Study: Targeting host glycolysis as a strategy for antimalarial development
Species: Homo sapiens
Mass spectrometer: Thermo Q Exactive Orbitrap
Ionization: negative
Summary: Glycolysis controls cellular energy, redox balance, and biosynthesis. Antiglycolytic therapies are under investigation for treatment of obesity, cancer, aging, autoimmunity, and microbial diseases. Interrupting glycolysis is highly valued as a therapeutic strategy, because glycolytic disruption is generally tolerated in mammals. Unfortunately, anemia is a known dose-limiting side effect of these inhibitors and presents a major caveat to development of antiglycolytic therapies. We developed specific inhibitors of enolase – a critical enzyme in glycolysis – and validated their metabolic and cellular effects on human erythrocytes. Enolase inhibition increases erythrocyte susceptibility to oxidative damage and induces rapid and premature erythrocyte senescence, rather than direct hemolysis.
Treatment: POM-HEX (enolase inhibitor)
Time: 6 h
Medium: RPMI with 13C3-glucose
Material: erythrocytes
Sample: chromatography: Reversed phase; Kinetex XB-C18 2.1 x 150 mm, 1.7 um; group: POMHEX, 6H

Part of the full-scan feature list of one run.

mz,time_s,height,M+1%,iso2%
206.981,89,2.2e4,-,-
320.971,89,1.2e4,-,-
94.979,89,1.2e6,-,-
236.991,89,5.1e4,-,-
117.003,89,3.9e4,-,-
349.046,89,2.6e4,-,-
220.970,89,1.6e4,-,-
224.965,89,1.5e4,-,-
239.059,89,1.0e4,-,-
174.946,90,1.7e4,-,-
180.956,90,1.5e4,-,-
346.055,91,8.0e4,-,-
196.934,91,2.1e4,-,-
150.888,91,1.8e4,-,-
359.014,91,1.7e4,-,-
78.984,92,2.4e6,-,-
63.961,92,8.6e5,-,-
80.980,92,1.1e5,-,-
220.997,92,7.2e4,13,14
65.956,92,4.7e4,-,-
198.944,92,3.0e4,-,-
95.951,92,2.4e4,-,-
335.974,92,1.2e4,-,-
121.990,92,1.2e4,-,-
135.969,92,1.2e4,-,-
118.990,92,1.1e4,-,-
61.988,92,9.4e3,-,-
94.979,92,2.1e6,1,4
178.910,92,1.8e5,-,-
96.958,92,1.2e5,-,-
117.995,92,6.8e4,-,-
80.963,92,3.4e4,-,-
93.971,92,3.0e4,-,-
125.961,92,2.3e4,-,-
109.990,92,2.3e4,-,-
163.886,92,2.1e4,-,-
179.910,92,2.0e4,-,-
119.974,92,2.0e4,-,-
210.900,92,1.8e4,-,-
95.979,92,1.7e4,-,-
118.977,92,1.6e4,-,-
136.006,92,1.5e4,-,-
112.953,92,1.4e4,-,-
214.858,92,1.3e4,-,-
216.853,93,1.1e5,-,-
217.853,93,2.4e4,-,-
196.894,93,2.4e4,-,-
214.905,93,1.2e4,-,-
114.948,93,9.5e3,-,-
83.023,94,8.5e5,-,-
255.945,94,1.3e4,-,-
116.931,95,1.2e4,-,-
145.086,95,1.0e4,-,-
158.938,96,1.4e5,-,-
130.081,96,3.6e4,-,-
307.046,96,3.2e4,-,-
130.082,96,3.0e4,-,-
134.895,96,2.0e4,-,-
144.065,96,1.8e4,-,-
174.933,96,1.7e4,-,-
246.065,96,1.5e4,-,-
146.081,96,1.4e4,-,-
553.663,96,1.3e4,-,-
213.093,96,1.2e4,-,-
132.093,96,1.0e4,-,-
217.020,96,8.8e3,-,-
180.065,96,4.8e5,9,-
136.050,96,5.8e4,-,-
288.076,96,2.6e4,-,-
306.049,96,1.7e4,-,-
196.060,96,1.7e4,-,-
278.043,96,1.4e4,-,-
262.069,96,1.2e4,-,-
118.925,97,3.5e4,-,-
130.094,97,1.3e4,-,-
68.012,98,1.3e6,-,-
96.968,98,1.3e6,-,-
213.907,98,4.2e4,-,-
254.958,98,2.1e4,-,-
61.019,98,2.0e4,-,-
373.209,98,1.8e4,-,-
163.039,98,1.1e4,-,-
134.023,98,8.8e3,-,-
74.023,99,2.2e5,-,-
133.013,99,2.3e4,-,-
118.931,99,1.2e4,-,-
116.931,99,9.8e3,-,-
180.049,99,8.9e3,-,-
60.016,100,1.5e6,-,-
168.077,100,1.1e4,-,-
199.071,100,9.1e3,-,-
178.050,101,3.0e4,-,-
194.937,101,1.3e4,-,-
269.248,101,9.0e3,-,-
219.006,102,9.7e3,-,-
194.056,102,9.3e3,-,-
115.997,102,8.9e3,-,-
85.003,103,7.1e5,-,-
74.023,103,2.2e5,-,-
152.070,103,1.0e4,-,-
173.117,103,9.0e3,-,-
187.108,104,1.0e4,-,-
132.945,104,9.5e3,-,-
134.060,104,8.9e3,-,-
136.050,106,7.4e4,-,-
60.015,106,1.4e6,-,-
175.995,106,1.1e4,-,-
74.023,109,2.1e5,-,-
91.028,109,8.7e4,-,-
136.050,109,7.9e4,-,-
147.019,109,8.9e3,-,-
182.045,110,1.2e4,-,-
138.054,110,1.7e5,9,-
75.007,112,6.8e5,-,-
60.015,113,1.4e6,-,-
83.023,114,9.5e5,-,-
222.955,114,1.0e4,-,-
136.050,115,8.6e4,8,-
91.028,118,9.5e4,-,-
111.007,118,9.5e3,-,-
102.062,118,9.1e3,-,-
118.049,118,9.1e3,-,-
68.012,118,1.3e6,-,-
83.023,118,1.1e6,-,-
85.003,118,7.4e5,-,-
75.007,118,7.1e5,-,-
269.248,120,1.0e4,-,-
148.050,123,4.0e4,-,-
60.016,124,1.2e6,-,-
83.023,124,1.2e6,-,-
85.003,124,7.7e5,-,-
74.023,124,2.3e5,4,-
136.050,124,9.1e4,-,-
134.895,124,1.5e4,-,-
190.053,124,1.3e4,-,-
68.012,130,1.4e6,-,-
60.015,130,1.2e6,-,-
85.003,130,7.4e5,-,-
60.016,133,1.4e6,-,-
68.012,133,1.3e6,-,-
75.007,133,7.2e5,-,-
72.991,133,4.1e5,-,-
74.023,133,2.3e5,-,-
85.003,134,7.8e5,-,-
194.988,138,8.7e3,-,-
68.012,139,1.3e6,-,-
148.050,139,3.6e4,-,-
60.018,139,2.4e4,-,-
202.029,139,8.7e3,-,-
75.007,140,6.9e5,-,-
60.016,143,1.2e6,-,-
68.012,144,1.4e6,-,-
60.018,144,2.3e4,-,-
184.984,144,1.2e4,-,-
152.045,145,6.1e4,-,-
196.060,145,1.4e4,-,-
121.050,145,1.0e4,-,-
159.101,145,8.9e3,-,-
60.015,146,1.5e6,-,-
164.070,146,9.6e5,11,-
85.003,146,8.1e5,-,-
75.007,146,7.5e5,-,-
65.997,146,3.0e5,-,-
91.028,146,9.5e4,-,-
136.050,146,9.4e4,-,-
147.044,146,4.1e4,-,-
246.074,146,2.3e4,-,-
83.023,147,1.1e6,-,-
341.031,147,1.0e4,-,-
68.012,151,1.4e6,-,-
214.071,151,1.3e4,-,-
204.063,151,1.0e4,-,-
180.065,151,3.3e4,-,-
60.016,153,1.4e6,-,-
68.012,153,1.4e6,-,-
155.008,153,1.0e4,-,-
136.015,154,1.2e4,-,-
136.014,155,1.1e4,-,-
185.081,155,9.0e3,-,-
60.015,155,1.4e6,-,-
68.012,155,1.4e6,-,-
83.023,155,1.2e6,-,-
75.007,155,7.4e5,-,-
96.968,156,4.4e5,-,-
91.028,156,1.0e5,-,-
237.973,156,1.1e4,-,-
85.003,157,8.4e5,-,-
98.023,157,7.4e5,-,-
112.984,157,5.7e5,-,-
74.023,157,2.5e5,-,-
136.050,157,1.0e5,-,-
152.045,157,6.5e4,-,-
60.018,157,3.0e4,-,-
209.056,157,1.1e4,-,-
83.021,157,9.7e3,-,-
68.012,158,1.5e6,-,-
83.023,159,1.1e6,-,-
89.023,159,6.0e5,-,-
60.015,160,1.4e6,1,-
68.012,161,1.3e6,-,-
269.248,161,8.9e3,-,-
134.895,162,1.4e4,-,-
170.027,162,9.7e3,-,-
75.007,164,7.3e5,-,-
91.028,164,8.9e4,-,-
61.019,164,1.6e4,-,-
68.013,165,1.4e6,-,-
85.003,165,7.7e5,-,-
74.023,165,2.3e5,-,-
136.050,165,9.6e4,-,-
102.062,165,1.0e4,-,-
103.029,165,8.7e3,-,-
75.007,167,7.3e5,-,-
83.023,167,1.1e6,-,-
60.018,169,4.4e4,-,-
68.012,171,1.4e6,-,-
60.015,171,1.4e6,-,-
85.003,171,9.0e5,-,-
75.007,171,7.9e5,-,-
98.023,171,7.4e5,-,-
74.023,171,2.5e5,-,-
152.045,171,5.8e4,-,-
124.998,171,9.5e3,-,-
91.028,171,1.1e5,-,-
136.050,173,8.5e4,-,-
60.016,175,1.1e6,-,-
74.023,177,2.2e5,-,-
91.028,177,1.0e5,-,-
98.023,178,7.0e5,-,-
60.015,179,1.4e6,-,-
